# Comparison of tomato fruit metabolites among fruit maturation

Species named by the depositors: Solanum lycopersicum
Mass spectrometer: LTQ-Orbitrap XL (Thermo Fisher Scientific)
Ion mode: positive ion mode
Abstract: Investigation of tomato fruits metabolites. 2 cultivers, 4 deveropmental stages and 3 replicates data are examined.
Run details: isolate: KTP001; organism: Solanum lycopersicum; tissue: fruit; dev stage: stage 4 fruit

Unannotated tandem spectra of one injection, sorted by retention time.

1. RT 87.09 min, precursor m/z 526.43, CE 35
| m/z | rel. int. |
|---|---|
| 327.11 | 100 |
| 508.46 | 8 |
| 509.08 | 50 |

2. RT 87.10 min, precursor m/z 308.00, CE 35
| m/z | rel. int. |
|---|---|
| 174.86 | 3 |
| 201.82 | 16 |
| 207.95 | 4 |
| 209.04 | 5 |
| 243.93 | 56 |
| 245.03 | 7 |
| 265.84 | 46 |
| 279.88 | 94 |
| 290.08 | 6 |
| 307.91 | 100 |

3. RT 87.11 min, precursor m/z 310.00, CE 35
| m/z | rel. int. |
|---|---|
| 201.87 | 5 |
| 203.90 | 10 |
| 207.92 | 3 |
| 208.94 | 3 |
| 243.92 | 18 |
| 245.95 | 38 |
| 247.04 | 4 |
| 267.80 | 41 |
| 281.89 | 100 |
| 309.90 | 95 |

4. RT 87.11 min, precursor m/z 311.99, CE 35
| m/z | rel. int. |
|---|---|
| 203.82 | 7 |
| 209.95 | 3 |
| 245.91 | 40 |
| 247.02 | 5 |
| 248.04 | 17 |
| 269.84 | 42 |
| 283.94 | 100 |
| 293.88 | 6 |
| 294.95 | 3 |
| 311.92 | 83 |

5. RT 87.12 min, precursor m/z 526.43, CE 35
| m/z | rel. int. |
|---|---|
| 327.08 | 100 |
| 509.02 | 61 |

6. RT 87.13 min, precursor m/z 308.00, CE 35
| m/z | rel. int. |
|---|---|
| 201.87 | 13 |
| 208.02 | 4 |
| 208.99 | 5 |
| 243.91 | 57 |
| 245.06 | 9 |
| 265.82 | 41 |
| 279.90 | 100 |
| 280.88 | 3 |
| 290.14 | 7 |
| 307.89 | 100 |

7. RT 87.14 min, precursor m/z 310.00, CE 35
| m/z | rel. int. |
|---|---|
| 201.95 | 5 |
| 203.86 | 9 |
| 243.96 | 17 |
| 245.19 | 5 |
| 245.97 | 33 |
| 247.02 | 3 |
| 267.91 | 41 |
| 281.92 | 92 |
| 292.06 | 3 |
| 309.90 | 100 |

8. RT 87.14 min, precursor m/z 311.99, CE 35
| m/z | rel. int. |
|---|---|
| 203.93 | 10 |
| 205.96 | 4 |
| 210.83 | 5 |
| 246.01 | 34 |
| 248.03 | 22 |
| 269.86 | 43 |
| 283.96 | 100 |
| 294.09 | 13 |
| 295.05 | 6 |
| 311.92 | 83 |

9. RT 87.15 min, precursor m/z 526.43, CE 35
| m/z | rel. int. |
|---|---|
| 327.14 | 100 |
| 509.00 | 56 |

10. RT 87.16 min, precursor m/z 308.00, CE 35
| m/z | rel. int. |
|---|---|
| 174.94 | 2 |
| 201.94 | 14 |
| 207.94 | 4 |
| 209.00 | 5 |
| 243.98 | 54 |
| 244.97 | 8 |
| 265.81 | 42 |
| 279.90 | 93 |
| 290.01 | 8 |
| 307.89 | 100 |

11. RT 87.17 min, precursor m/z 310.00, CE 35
| m/z | rel. int. |
|---|---|
| 201.90 | 4 |
| 203.91 | 10 |
| 208.96 | 3 |
| 244.00 | 19 |
| 245.19 | 4 |
| 245.96 | 33 |
| 246.99 | 5 |
| 267.85 | 41 |
| 281.84 | 100 |
| 309.88 | 97 |

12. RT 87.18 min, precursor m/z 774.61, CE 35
| m/z | rel. int. |
|---|---|
| 313.19 | 64 |
| 339.12 | 33 |
| 355.00 | 9 |
| 559.83 | 22 |
| 561.19 | 24 |
| 577.29 | 27 |
| 594.14 | 11 |
| 594.99 | 100 |
| 714.55 | 8 |
| 756.46 | 16 |
